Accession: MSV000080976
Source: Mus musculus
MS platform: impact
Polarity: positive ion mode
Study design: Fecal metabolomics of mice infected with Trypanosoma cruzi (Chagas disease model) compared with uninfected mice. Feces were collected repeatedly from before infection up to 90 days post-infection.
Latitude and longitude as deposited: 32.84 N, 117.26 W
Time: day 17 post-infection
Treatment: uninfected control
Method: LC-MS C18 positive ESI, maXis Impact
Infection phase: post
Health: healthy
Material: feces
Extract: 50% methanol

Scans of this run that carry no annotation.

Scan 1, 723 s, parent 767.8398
744.8447   802
745.1799   999
745.5138   670
745.8489   303
746.1837   168
764.1918   169
764.5272   196
764.8608   159
765.1955   100
765.5200   63

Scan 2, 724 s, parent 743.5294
409.2700   881
438.2906   988
447.2957   925
467.3117   999
496.3326   989
505.3360   749
525.3541   760
621.4204   739
679.4597   841
737.5025   888

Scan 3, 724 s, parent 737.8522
117.0959   965
389.2538   705
409.2684   906
438.2895   994
447.2947   984
467.3109   999
496.3318   980
505.3378   880
563.3776   853
679.4593   852

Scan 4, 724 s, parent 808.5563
157.1276   46
409.2676   46
467.3130   40
475.3067   41
533.3502   45
745.1863   54
759.5254   40
759.8583   54
795.5458   41
808.5566   999

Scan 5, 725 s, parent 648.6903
117.0961   47
175.1367   52
482.3189   47
518.3478   49
645.1829   238
645.4280   160
645.6821   115
645.9351   59
646.9314   64
648.6887   999

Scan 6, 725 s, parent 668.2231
226.9547   295
409.2684   363
438.2889   342
447.2883   276
467.3089   298
648.4363   245
665.9558   638
666.2070   999
666.4565   792
666.7053   371

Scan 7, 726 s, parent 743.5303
409.2699   758
438.2906   999
447.2955   792
467.3114   870
496.3330   924
505.3373   662
525.3541   670
621.4205   671
679.4609   815
737.5040   853

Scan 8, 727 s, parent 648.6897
226.9562   63
453.2939   65
482.3189   61
496.3323   53
525.3519   53
645.1807   101
645.4349   75
645.6906   62
646.4337   68
648.6881   999

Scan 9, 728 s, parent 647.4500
409.2694   409
447.2934   403
468.3049   417
490.8214   395
496.3271   415
525.8633   415
644.9382   734
645.1844   999
645.4329   580
645.6820   522

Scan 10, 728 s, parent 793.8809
117.0965   62
424.2730   53
438.2917   55
453.2941   51
467.3134   54
482.3179   52
744.8458   75
745.1823   123
745.5151   62
793.8804   999

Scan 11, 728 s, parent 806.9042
117.0954   829
157.1273   563
175.1361   999
233.1780   540
417.2664   542
438.2896   561
446.2878   642
467.3140   557
504.3310   594
679.4611   628

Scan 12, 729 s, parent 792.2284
117.0961   846
157.1278   718
175.1363   798
453.2963   844
467.3123   807
482.3172   673
540.3577   717
744.8483   759
745.1831   999
745.5169   752

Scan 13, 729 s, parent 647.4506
117.0971   999
175.1347   754
453.3004   646
467.3075   588
475.3055   619
496.3317   901
497.3311   622
505.3353   827
554.3693   588
645.1841   837

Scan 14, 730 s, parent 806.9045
117.0961   999
175.1379   971
417.2664   798
438.2881   756
446.2871   895
475.3055   682
496.3340   680
504.3278   761
533.3541   672
737.5041   695

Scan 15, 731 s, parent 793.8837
424.2752   53
438.2901   47
453.2965   51
482.3198   45
511.3389   47
540.3584   46
744.8477   69
745.1840   86
745.5169   51
793.8806   999

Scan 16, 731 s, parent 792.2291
117.0962   585
175.1380   442
438.2897   423
453.2961   530
467.3133   410
482.3180   450
511.3385   388
744.8481   640
745.1814   999
745.5170   573

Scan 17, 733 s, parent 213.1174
131.0628   41
145.0829   30
146.0902   29
172.0929   33
173.0980   67
213.1170   999

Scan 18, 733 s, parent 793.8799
117.0961   63
395.2544   44
453.2928   47
482.3174   51
511.3376   41
540.3591   53
679.4689   42
744.8469   49
745.1824   68
793.8801   999

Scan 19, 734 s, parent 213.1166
146.0900   67
172.0915   50
173.0987   137
213.1169   999
